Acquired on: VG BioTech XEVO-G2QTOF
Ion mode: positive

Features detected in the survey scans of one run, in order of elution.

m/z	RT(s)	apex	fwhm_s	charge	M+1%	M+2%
471.268	353	5.0e2	1	-	-	-
126.099	353	9.0e2	6	-	-	-
265.159	354	6.9e2	1	-	-	-
1173.448	354	8.5e2	1	-	-	-
1074.512	354	7.5e2	1	-	-	-
1055.496	354	7.4e2	1	-	-	-
434.237	354	6.5e2	2	-	-	-
1017.469	354	6.8e2	1	-	-	-
630.302	354	4.7e2	1	-	-	-
1092.537	354	4.8e2	1	-	-	-
109.065	354	4.7e2	4	-	-	-
612.285	354	3.7e2	2	-	-	-
603.268	354	4.0e2	2	-	-	-
1134.472	354	6.8e2	1	-	-	-
1092.515	354	6.5e2	1	-	-	-
1037.489	354	5.7e2	1	1	32	-
630.292	354	4.9e2	2	-	-	-
1018.462	354	4.7e2	1	-	-	-
533.221	354	3.6e2	2	-	-	-
605.180	354	3.6e2	1	-	-	-
382.145	355	4.8e2	1	-	-	-
1091.541	355	7.3e2	1	-	-	-
973.514	355	3.6e2	1	-	-	-
1134.459	355	9.6e2	1	-	-	-
735.313	355	6.1e2	1	-	-	-
471.267	355	4.5e2	1	1	41	-
533.210	355	4.5e2	1	-	-	-
415.233	355	3.8e2	1	-	-	-
1055.486	355	4.8e2	1	-	-	-
532.198	356	5.2e2	1	-	-	-
1133.464	356	4.5e2	1	-	-	-
1055.504	356	4.2e2	1	-	-	-
171.096	356	6.0e2	1	-	-	-
265.162	356	3.9e2	1	-	-	-
470.269	356	7.4e2	1	-	-	-
623.192	356	9.6e2	4	1	33	-
1054.506	356	5.5e2	1	-	-	-
682.186	356	3.7e2	0	-	-	-
171.100	356	6.1e2	1	-	-	-
1091.527	356	4.4e2	1	-	-	-
570.238	356	4.5e2	1	-	-	-
415.226	357	3.7e2	1	-	-	-
1071.518	357	9.9e2	1	-	-	-
158.963	357	5.2e2	1	-	-	-
171.096	357	5.1e2	2	-	-	-
1072.477	357	4.0e2	1	-	-	-
1170.438	357	6.6e2	1	-	-	-
531.188	357	4.3e2	1	-	-	-
532.205	358	4.2e2	1	-	-	-
569.216	358	4.4e2	1	-	-	-
169.976	359	4.5e2	1	-	-	-
569.233	359	6.0e2	2	1	24	-
163.038	359	3.7e2	2	-	-	-
110.020	360	4.3e2	1	-	-	-
158.005	360	4.1e2	1	-	-	-
568.238	360	4.3e2	1	-	-	-
381.135	362	4.3e2	1	-	-	-
520.288	362	3.6e2	1	-	-	-
485.253	362	8.7e2	3	-	-	-
110.020	362	4.3e2	1	-	-	-
551.225	363	3.6e2	1	-	-	-
128.952	363	3.5e2	1	-	-	-
193.122	363	5.3e2	1	-	-	-
158.961	363	9.7e2	14	-	-	-
551.231	363	4.2e2	1	1	30	-
533.223	363	5.3e2	2	-	-	-
193.117	364	3.5e2	1	-	-	-
533.216	364	5.5e2	3	-	-	-
567.225	364	6.7e2	3	1	33	-
533.224	364	4.8e2	1	-	-	-
211.133	365	6.7e2	2	-	-	-
169.978	367	4.2e2	3	-	-	-
110.020	367	3.6e2	2	-	-	-
283.169	368	6.7e2	1	-	-	-
191.162	368	4.2e2	1	-	-	-
191.166	368	3.7e2	3	-	-	-
469.258	368	3.9e2	2	-	-	-
213.146	368	5.2e2	2	-	-	-
283.168	369	8.8e2	1	-	-	-
158.003	369	6.6e2	6	-	-	-
552.239	370	3.5e2	1	-	-	-
625.198	370	3.8e2	0	-	-	-
552.230	370	5.3e2	2	-	-	-
570.248	370	7.5e2	2	-	-	-
549.211	371	6.7e2	1	-	-	-
533.222	371	7.5e2	2	-	-	-
226.181	371	7.3e2	1	-	-	-
172.104	371	5.0e2	1	-	-	-
535.236	371	6.2e2	3	-	-	-
110.019	371	4.0e2	2	-	-	-
226.179	372	5.6e2	2	-	-	-
549.215	372	9.6e2	2	-	-	-
569.255	372	7.3e2	1	-	-	-
158.002	372	6.6e2	2	-	-	-
568.231	372	3.9e2	1	-	-	-
607.206	372	3.9e2	2	-	-	-
533.225	373	1.0e3	1	-	-	-
1156.502	373	3.9e2	1	-	-	-
1155.485	373	6.6e2	1	-	-	-
417.234	373	6.0e2	1	-	-	-
1059.494	373	4.8e2	1	-	-	-
1023.505	373	4.2e2	3	-	-	-
1060.535	373	4.2e2	1	-	-	-
1003.477	373	4.1e2	2	-	-	-
425.269	373	7.0e2	4	-	-	-
437.265	373	4.8e2	1	1	22	-
454.269	373	4.5e2	1	1	37	-
124.084	374	3.9e2	1	-	-	-
586.275	374	8.0e2	3	-	-	-
1119.469	374	5.8e2	1	-	-	-
1155.466	374	5.0e2	1	-	-	-
1021.495	374	6.5e2	3	1	89	-
587.271	374	3.8e2	3	-	-	-
515.213	374	7.2e2	3	-	-	-
534.222	374	5.5e2	3	-	-	-
267.174	374	9.2e2	3	-	-	-
607.194	374	8.8e2	2	1	38	-
1041.527	374	5.8e2	1	-	-	-
365.142	374	8.8e2	4	1	31	17
1060.518	374	4.2e2	2	-	-	-
389.243	374	4.0e2	4	-	-	-
1022.510	374	3.9e2	3	-	-	-
1004.502	374	3.8e2	3	-	-	-
1120.477	374	3.7e2	1	-	-	-
515.199	374	4.2e2	3	-	-	-
436.254	374	8.8e2	3	-	-	-
1140.484	374	7.3e2	2	-	-	-
614.300	376	6.5e2	3	1	35	-
607.200	376	8.0e2	2	-	-	-
454.267	376	3.7e2	1	-	-	-
586.260	376	6.0e2	4	-	-	-
614.308	376	5.0e2	3	-	-	-
239.181	376	4.8e2	4	-	-	-
567.223	377	4.0e2	2	-	-	-
1138.500	377	5.8e2	1	-	-	-
1058.536	377	5.0e2	1	-	-	-
472.274	377	6.6e2	2	-	-	-
553.245	377	5.2e2	1	-	-	-
471.266	378	1.0e3	1	-	-	-
549.215	378	5.9e2	3	1	37	-
553.227	378	4.3e2	1	-	-	-
453.257	378	3.5e2	2	-	-	-
600.299	378	4.4e2	2	-	-	-
505.188	379	3.9e2	2	-	-	-
158.002	379	5.5e2	3	-	-	-
471.277	381	5.1e2	2	1	31	-
285.184	381	5.9e2	2	-	-	-
130.008	382	3.8e2	2	-	-	-
285.180	382	4.2e2	1	-	-	-
158.961	382	1.0e3	14	-	-	-
153.126	382	4.3e2	2	-	-	-
453.261	383	4.6e2	1	-	-	-
169.977	383	4.6e2	2	-	-	-
451.255	383	3.8e2	1	-	-	-
110.019	383	3.7e2	2	-	-	-
469.259	384	4.0e2	1	-	-	-
169.976	384	4.0e2	4	-	-	-
110.020	384	3.5e2	3	-	-	-
516.222	384	5.0e2	1	-	-	-
169.088	385	5.3e2	1	1	11	-
516.215	385	8.6e2	2	-	-	-
469.253	385	3.7e2	1	-	-	-
504.298	385	4.7e2	2	-	-	-
153.127	385	4.5e2	2	-	-	-
533.220	386	3.8e2	4	-	-	-
435.251	386	3.6e2	2	-	-	-
504.291	386	3.7e2	1	-	-	-
516.210	387	5.3e2	1	-	-	-
153.127	387	4.0e2	4	-	-	-
171.139	387	3.5e2	0	-	-	-
439.281	388	4.5e2	1	-	-	-
111.522	388	3.5e2	2	-	-	-
515.199	389	5.1e2	1	-	-	-
110.019	389	4.4e2	4	-	-	-
439.286	389	6.4e2	3	-	-	-
437.268	390	6.0e2	1	-	-	-
553.246	390	4.7e2	2	-	-	-
535.239	391	9.0e2	1	-	-	-
435.254	391	8.3e2	2	1	36	-
455.282	391	6.1e2	2	-	-	-
267.171	391	4.5e2	1	-	-	-
125.096	391	5.5e2	3	1	12	-
535.232	391	5.1e2	1	-	-	-
437.262	391	4.2e2	2	-	-	-
471.274	392	4.7e2	2	-	-	-
293.187	392	4.1e2	2	-	-	-
267.173	392	4.2e2	1	-	-	-
453.269	392	5.0e2	3	-	-	-
471.278	393	5.1e2	1	-	-	-
110.019	393	4.0e2	1	-	-	-
453.264	393	4.5e2	3	-	-	-
437.270	393	4.0e2	2	-	-	-
184.987	393	4.4e2	2	-	-	-
283.170	393	3.8e2	2	-	-	-
471.273	394	3.5e2	1	-	-	-
283.168	395	4.0e2	1	-	-	-
158.003	398	5.4e2	4	-	-	-
110.019	398	4.0e2	1	-	-	-
111.522	398	3.6e2	2	-	-	-
169.979	399	4.3e2	2	-	-	-
